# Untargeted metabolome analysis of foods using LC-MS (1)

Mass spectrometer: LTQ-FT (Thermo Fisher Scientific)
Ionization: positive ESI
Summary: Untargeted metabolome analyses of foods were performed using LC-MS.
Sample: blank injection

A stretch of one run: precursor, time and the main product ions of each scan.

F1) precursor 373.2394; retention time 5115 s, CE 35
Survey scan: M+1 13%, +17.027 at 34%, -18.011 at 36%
• 109.1257:49
• 149.1443:87
• 161.0141:206
• 178.7999:53
• 257.0659:63
• 264.9616:47
• 279.3087:90
• 281.1627:180
• 311.2692:68
• 323.1693:55
• 327.2957:69
• 337.2863:156
• 339.3789:78
• 355.2325:999

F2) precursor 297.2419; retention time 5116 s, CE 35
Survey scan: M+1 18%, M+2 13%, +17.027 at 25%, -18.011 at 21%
• 183.0311:38
• 197.0386:54
• 199.2205:20
• 211.1270:26
• 221.2192:22
• 225.0916:19
• 227.1743:29
• 233.2711:15
• 237.1697:50
• 239.2225:128
• 243.1350:22
• 255.0968:34
• 261.1967:30
• 279.2648:999

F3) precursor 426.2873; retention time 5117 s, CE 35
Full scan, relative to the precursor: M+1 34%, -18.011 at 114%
• 128.1431:65
• 155.0829:61
• 212.1735:118
• 233.2015:55
• 245.2452:107
• 297.9005:51
• 325.0215:89
• 336.0266:68
• 339.1406:149
• 390.9698:120
• 395.2155:48
• 408.1675:999
• 409.1061:64
• 411.3927:71

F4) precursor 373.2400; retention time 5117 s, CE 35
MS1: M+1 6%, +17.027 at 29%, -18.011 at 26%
• 120.9632:76
• 129.1165:48
• 143.0404:44
• 159.1193:44
• 161.0691:87
• 172.1733:48
• 215.1534:69
• 265.2744:106
• 269.3133:52
• 279.2856:153
• 281.0820:192
• 283.1793:67
• 355.2100:999
• 364.1266:54

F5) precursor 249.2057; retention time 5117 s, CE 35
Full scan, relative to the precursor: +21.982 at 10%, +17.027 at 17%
• 104.9206:19
• 118.8996:11
• 149.1302:36
• 165.0556:20
• 167.0940:14
• 172.9150:999
• 174.8031:107
• 180.9803:11
• 191.1311:24
• 231.0552:131

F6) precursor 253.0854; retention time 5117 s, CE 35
• 123.0451:96
• 137.1164:130
• 150.9910:129
• 151.9685:169
• 164.8932:82
• 169.0383:76
• 177.0796:150
• 182.0085:127
• 185.1731:79
• 208.2476:183
• 212.0620:134
• 231.9757:111
• 235.1044:999
• 238.0886:315

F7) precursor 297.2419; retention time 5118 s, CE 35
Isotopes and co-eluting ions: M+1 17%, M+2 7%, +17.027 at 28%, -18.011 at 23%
• 155.1920:19
• 169.1577:20
• 193.1294:23
• 197.0450:36
• 199.2197:28
• 209.1586:29
• 223.1584:51
• 233.1942:19
• 237.1395:23
• 239.2106:85
• 243.2773:31
• 256.8452:31
• 261.2364:37
• 279.2522:999

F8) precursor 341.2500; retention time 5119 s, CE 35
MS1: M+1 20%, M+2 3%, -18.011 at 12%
• 122.9929:17
• 185.0200:38
• 239.2408:14
• 247.2377:43
• 249.3158:32
• 273.1052:20
• 287.3011:13
• 297.1745:15
• 301.3599:15
• 307.3562:30
• 309.3134:14
• 325.3304:999

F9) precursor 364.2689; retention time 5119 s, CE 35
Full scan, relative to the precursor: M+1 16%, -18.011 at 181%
• 124.9017:478
• 151.0075:409
• 153.1451:78
• 163.2064:170
• 183.1292:662
• 209.1321:591
• 251.2690:104
• 293.3036:305
• 297.0585:834
• 318.7150:440
• 319.3505:414
• 329.2369:918
• 346.0535:196
• 347.0709:999

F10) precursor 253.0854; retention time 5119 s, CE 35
• 95.0196:297
• 129.0477:139
• 149.1647:165
• 151.1481:999
• 154.9273:397
• 157.1226:174
• 177.2107:149
• 179.1585:262
• 207.2402:219
• 211.0756:471
• 217.0600:380
• 225.0714:440
• 235.2311:923
• 237.9984:168

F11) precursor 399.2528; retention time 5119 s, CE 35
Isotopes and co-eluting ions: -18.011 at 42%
• 211.1346:157
• 227.0875:203
• 249.1997:211
• 255.2920:168
• 274.3369:308
• 277.1891:278
• 283.1925:253
• 295.3651:178
• 299.1718:311
• 311.2867:999
• 313.2468:183
• 353.4152:154
• 363.1356:217
• 381.2653:920

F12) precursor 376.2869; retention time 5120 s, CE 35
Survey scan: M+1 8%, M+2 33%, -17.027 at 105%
• 179.0728:126
• 243.1125:62
• 291.3308:87
• 305.3372:127
• 309.1855:108
• 317.2177:94
• 321.3489:59
• 327.2089:159
• 331.1655:139
• 335.1115:204
• 341.1890:999
• 342.3936:84
• 354.2005:125
• 359.1934:382

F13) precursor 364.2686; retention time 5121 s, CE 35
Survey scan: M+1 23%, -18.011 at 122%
• 112.9561:267
• 137.0862:235
• 156.9725:224
• 180.8960:214
• 197.2528:192
• 227.2345:479
• 295.0664:416
• 309.0698:326
• 320.2690:673
• 327.7120:238
• 333.2876:195
• 342.3300:394
• 346.2660:999
• 355.7102:879

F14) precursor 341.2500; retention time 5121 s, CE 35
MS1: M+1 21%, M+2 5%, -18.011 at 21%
• 135.1530:13
• 164.9343:16
• 169.1532:11
• 183.0887:11
• 247.1999:16
• 294.1921:12
• 307.2900:66
• 325.2158:999

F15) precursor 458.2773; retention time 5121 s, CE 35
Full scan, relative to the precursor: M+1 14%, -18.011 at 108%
• 185.0945:146
• 207.1426:99
• 208.0863:76
• 286.9214:95
• 311.7919:90
• 323.3075:90
• 327.2017:142
• 346.3393:92
• 391.0848:110
• 404.9432:107
• 408.8745:66
• 412.1839:255
• 440.1652:999
• 441.0277:198

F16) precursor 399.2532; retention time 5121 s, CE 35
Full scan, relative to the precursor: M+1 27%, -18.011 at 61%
• 125.0568:91
• 241.1454:123
• 253.1590:73
• 268.1041:99
• 269.2720:114
• 283.2122:239
• 285.2406:81
• 297.1096:121
• 311.2986:486
• 313.2272:118
• 325.1920:102
• 353.1971:116
• 381.2982:999
• 382.0331:71

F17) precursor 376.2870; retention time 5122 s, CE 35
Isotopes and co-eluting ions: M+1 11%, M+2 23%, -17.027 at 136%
• 147.9830:47
• 191.1832:24
• 218.0541:14
• 233.2280:110
• 239.0816:86
• 247.9507:44
• 257.1830:53
• 272.2323:23
• 309.2879:38
• 332.2087:55
• 341.3788:999
• 358.9161:303

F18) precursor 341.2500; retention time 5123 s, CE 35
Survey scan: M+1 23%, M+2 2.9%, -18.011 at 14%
• 106.8936:13
• 193.1499:14
• 233.0609:12
• 247.2263:59
• 255.0417:12
• 267.0960:15
• 298.0292:20
• 307.1294:30
• 311.8463:23
• 325.3491:999
• 326.3049:25

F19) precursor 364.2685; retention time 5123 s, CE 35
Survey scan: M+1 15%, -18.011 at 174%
• 105.0468:255
• 108.9869:257
• 242.7934:419
• 277.2687:977
• 319.8170:483
• 320.7669:352
• 323.2987:373
• 327.8081:217
• 332.3524:422
• 343.1541:466
• 346.1500:999
• 347.1952:599
• 348.3905:318
• 355.7051:238

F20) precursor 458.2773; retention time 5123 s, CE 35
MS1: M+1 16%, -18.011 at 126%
• 144.8884:179
• 172.8745:190
• 213.0940:358
• 315.7560:246
• 353.3117:209
• 361.3561:263
• 373.1225:286
• 380.9698:182
• 391.2523:171
• 393.2299:999
• 412.2047:342
• 416.1881:210
• 440.3197:968
• 441.3473:568

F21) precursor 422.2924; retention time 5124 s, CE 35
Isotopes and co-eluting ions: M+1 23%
• 143.1687:272
• 265.1424:187
• 271.2471:179
• 293.9677:190
• 333.1463:346
• 337.3893:286
• 355.3948:778
• 357.0529:261
• 362.2986:346
• 381.0758:462
• 387.0745:186
• 404.1450:999
• 405.4775:185
• 408.4445:241

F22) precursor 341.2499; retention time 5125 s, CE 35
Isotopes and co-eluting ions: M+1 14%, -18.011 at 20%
• 106.9967:15
• 109.1131:13
• 120.9922:33
• 135.0968:25
• 157.0535:19
• 163.1052:19
• 169.0953:19
• 183.1729:17
• 231.1227:28
• 245.2189:28
• 247.1963:54
• 269.1619:12
• 299.2190:19
• 323.2824:999

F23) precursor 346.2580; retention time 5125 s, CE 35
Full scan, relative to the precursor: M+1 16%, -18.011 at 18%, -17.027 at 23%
• 149.0761:99
• 169.0862:123
• 193.2100:196
• 211.1857:101
• 212.9576:96
• 235.2987:117
• 248.0522:105
• 261.1462:104
• 279.3318:353
• 300.1985:199
• 310.0566:210
• 310.8719:209
• 328.2062:999
• 329.1236:480

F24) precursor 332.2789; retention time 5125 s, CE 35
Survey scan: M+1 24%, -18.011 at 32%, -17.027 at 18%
• 121.0500:226
• 140.8964:190
• 151.9829:325
• 185.1477:182
• 223.1797:199
• 224.9543:279
• 239.0431:359
• 261.1845:359
• 278.0606:334
• 279.3406:999
• 296.9727:474
• 307.2150:294
• 314.1034:608
• 314.9747:617

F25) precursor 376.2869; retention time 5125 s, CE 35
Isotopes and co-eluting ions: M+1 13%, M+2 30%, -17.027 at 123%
• 122.8765:42
• 181.0403:40
• 187.1114:85
• 243.3068:75
• 283.1914:45
• 287.0717:53
• 291.3262:33
• 296.8719:46
• 313.1451:126
• 341.1615:999
• 345.1046:49
• 348.4047:127
• 359.1654:439
• 366.6515:77

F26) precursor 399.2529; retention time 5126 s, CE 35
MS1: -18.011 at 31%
• 163.1736:60
• 165.0290:60
• 179.9855:170
• 200.1174:81
• 239.9447:71
• 255.0902:233
• 257.0690:327
• 269.3198:170
• 277.2563:80
• 296.9846:497
• 311.3076:465
• 357.8000:205
• 363.2362:85
• 381.1924:999

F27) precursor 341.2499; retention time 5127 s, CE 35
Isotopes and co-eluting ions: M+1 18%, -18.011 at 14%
• 107.1480:15
• 121.0697:24
• 135.1711:26
• 149.1835:17
• 161.0857:15
• 175.1002:18
• 187.1600:17
• 217.0948:19
• 231.1469:18
• 245.1812:19
• 295.1714:21
• 299.3249:25
• 305.1428:37
• 323.3302:999

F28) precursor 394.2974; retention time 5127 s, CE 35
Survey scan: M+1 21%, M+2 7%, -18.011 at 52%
• 128.8309:73
• 171.2103:324
• 222.1004:119
• 236.1190:292
• 241.1817:70
• 253.2060:75
• 315.1919:189
• 322.7377:124
• 326.9690:204
• 336.3100:126
• 348.3979:71
• 376.0558:999
• 377.1866:597
• 384.8854:215

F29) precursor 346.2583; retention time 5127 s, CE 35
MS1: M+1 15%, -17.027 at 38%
• 141.1264:92
• 151.9365:84
• 155.0714:118
• 159.1767:143
• 199.1700:232
• 215.9972:88
• 221.0573:123
• 223.1920:254
• 279.2622:588
• 296.8339:104
• 310.1925:358
• 311.1860:146
• 328.3376:999
• 329.0181:89

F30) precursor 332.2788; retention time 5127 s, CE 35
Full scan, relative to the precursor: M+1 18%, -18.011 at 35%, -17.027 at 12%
• 98.9899:187
• 141.0782:678
• 205.0611:209
• 226.9404:408
• 237.1572:282
• 239.0068:390
• 253.2764:201
• 261.1058:181
• 270.1989:233
• 272.2014:268
• 279.3108:999
• 297.0653:336
• 315.2997:275
• 323.7696:238
